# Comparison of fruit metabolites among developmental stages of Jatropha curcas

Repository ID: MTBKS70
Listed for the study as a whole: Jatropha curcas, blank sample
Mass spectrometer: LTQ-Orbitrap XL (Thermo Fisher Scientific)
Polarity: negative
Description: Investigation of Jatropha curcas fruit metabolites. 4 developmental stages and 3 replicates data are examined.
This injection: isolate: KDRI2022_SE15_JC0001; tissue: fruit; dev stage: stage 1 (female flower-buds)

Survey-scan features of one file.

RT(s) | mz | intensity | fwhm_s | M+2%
1506 | 261.134 | 2.0e5 | 9 | -
1510 | 697.139 | 3.7e5 | 9 | -
1510 | 191.035 | 2.9e5 | 12 | -
1510 | 515.248 | 2.3e5 | 11 | -
1512 | 611.139 | 9.3e5 | 9 | -
1512 | 493.228 | 3.0e5 | 12 | -
1512 | 511.184 | 1.9e5 | 7 | -
1513 | 579.207 | 2.3e5 | 21 | -
1515 | 705.107 | 1.8e5 | 9 | -
1515 | 453.056 | 1.8e5 | 14 | -
1515 | 533.201 | 1.7e5 | 25 | -
1515 | 859.119 | 1.4e5 | 11 | -
1517 | 609.217 | 7.5e5 | 9 | -
1517 | 671.160 | 2.9e5 | 11 | -
1517 | 561.138 | 2.3e5 | 11 | -
1517 | 592.231 | 2.1e5 | 9 | -
1517 | 907.118 | 2.0e5 | 11 | 15
1519 | 347.170 | 3.6e5 | 9 | -
1519 | 649.248 | 1.9e5 | 11 | -
1519 | 509.201 | 1.4e5 | 11 | -
1521 | 766.357 | 5.1e5 | 11 | -
1521 | 453.225 | 3.2e5 | 9 | 34
1521 | 637.217 | 2.6e5 | 11 | 67
1521 | 643.092 | 2.1e5 | 9 | -
1521 | 417.248 | 2.0e5 | 11 | -
1521 | 480.243 | 2.0e5 | 7 | -
1522 | 561.290 | 1.2e6 | 9 | 4
1524 | 580.095 | 2.8e5 | 32 | -
1526 | 667.280 | 4.8e5 | 9 | -
1526 | 407.061 | 2.7e5 | 11 | -
1526 | 851.106 | 2.0e5 | 11 | 26
1526 | 563.175 | 1.9e5 | 20 | -
1526 | 589.100 | 1.4e5 | 30 | -
1528 | 481.050 | 3.3e5 | 11 | -
1528 | 981.119 | 3.2e5 | 11 | 17
1528 | 569.316 | 3.1e5 | 9 | -
1528 | 641.149 | 2.8e5 | 9 | -
1528 | 461.108 | 1.8e5 | 11 | -
1529 | 824.326 | 3.1e5 | 11 | -
1529 | 511.194 | 2.4e5 | 9 | -
